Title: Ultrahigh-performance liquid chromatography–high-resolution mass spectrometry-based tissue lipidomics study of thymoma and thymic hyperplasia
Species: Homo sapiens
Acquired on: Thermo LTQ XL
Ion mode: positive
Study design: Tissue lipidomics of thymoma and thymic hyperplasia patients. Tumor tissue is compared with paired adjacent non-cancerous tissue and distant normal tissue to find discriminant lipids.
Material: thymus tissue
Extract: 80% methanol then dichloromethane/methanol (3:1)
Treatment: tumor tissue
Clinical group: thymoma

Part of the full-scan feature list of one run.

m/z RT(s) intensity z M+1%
782.894 411 2.1e4 2 52
821.584 411 2.1e4 - -
782.360 411 2.1e4 2 56
782.383 411 2.0e4 3 169
782.246 411 1.9e4 1 43
782.273 411 1.7e4 2 152
782.948 411 1.6e4 2 110
783.711 411 1.6e4 - -
782.975 411 1.5e4 3 79
198.737 411 1.4e4 - -
782.641 412 1.0e5 1 51
786.577 412 6.1e4 1 21
822.597 412 2.9e4 1 37
273.493 412 2.4e4 - -
198.743 412 2.2e4 - -
898.534 412 1.9e4 - -
808.689 412 1.9e4 - -
617.973 412 1.2e4 - -
782.167 412 1.1e4 - -
784.453 412 1.0e4 - -
782.523 413 7.8e4 1 54
808.656 413 4.7e4 - -
809.555 413 4.6e4 - -
809.501 413 1.6e4 - -
732.621 413 1.3e4 - -
884.612 413 1.2e4 1 69
807.070 413 9.9e3 - -
809.611 414 8.1e4 - -
782.784 414 2.1e4 - -
782.350 414 1.9e4 3 193
742.573 414 1.8e4 1 45
198.857 414 1.7e4 - -
808.847 414 1.2e4 - -
782.302 414 1.2e4 - -
808.327 414 1.1e4 2 81
783.053 414 9.7e3 - -
783.146 414 9.4e3 - -
782.643 415 4.7e4 1 46
202.148 415 2.8e4 - -
783.476 415 2.2e4 - -
830.563 416 2.7e4 1 46
810.565 416 1.8e4 - -
202.399 416 1.4e4 - -
732.612 416 1.2e4 1 44
732.493 416 1.2e4 - -
617.988 416 1.0e4 - -
808.635 417 4.5e4 1 49
808.528 417 4.2e4 1 52
754.574 417 3.6e4 1 59
808.696 417 2.7e4 1 49
809.696 417 1.5e4 - -
808.414 417 1.2e4 3 115
924.551 417 1.2e4 - -
429.159 417 1.2e4 - -
808.623 418 9.2e4 1 55
808.545 418 8.6e4 1 47
808.556 418 8.4e4 - -
808.643 418 4.0e4 1 55
808.502 418 3.7e4 - -
808.482 418 2.8e4 1 52
808.517 418 2.7e4 1 73
661.526 418 2.1e4 1 29
904.587 418 1.4e4 - -
808.408 418 1.2e4 3 125
928.588 418 4.9e4 1 42
808.470 418 2.3e4 1 46
808.439 418 1.6e4 1 57
754.535 418 1.1e4 - -
130.086 418 9.6e3 - -
755.605 419 1.2e4 - -
732.594 420 2.2e4 1 43
145.169 420 1.2e4 - -
116.143 420 1.1e4 - -
750.564 421 2.1e4 1 46
732.511 421 1.2e4 - -
780.588 422 2.0e4 1 56
816.587 423 1.9e4 1 67
802.592 423 1.8e4 1 49
816.549 423 1.7e4 1 57
781.618 423 1.3e4 - -
752.894 424 1.0e4 - -
759.497 425 4.4e4 - -
759.801 425 1.5e4 - -
429.171 425 1.4e4 - -
759.094 425 1.2e4 - -
759.930 425 9.6e3 3 120
758.388 426 3.6e4 - -
760.876 426 1.3e4 - -
758.521 427 1.1e5 1 61
762.577 427 5.8e4 - -
283.741 427 3.7e4 - -
758.873 427 2.8e4 2 56
769.556 427 2.1e4 2 105
759.037 427 1.7e4 3 89
760.633 427 1.6e4 - -
759.024 427 1.6e4 3 128
758.179 427 1.4e4 - -
760.013 427 1.3e4 3 89
761.310 427 1.2e4 - -
759.148 427 1.1e4 - -
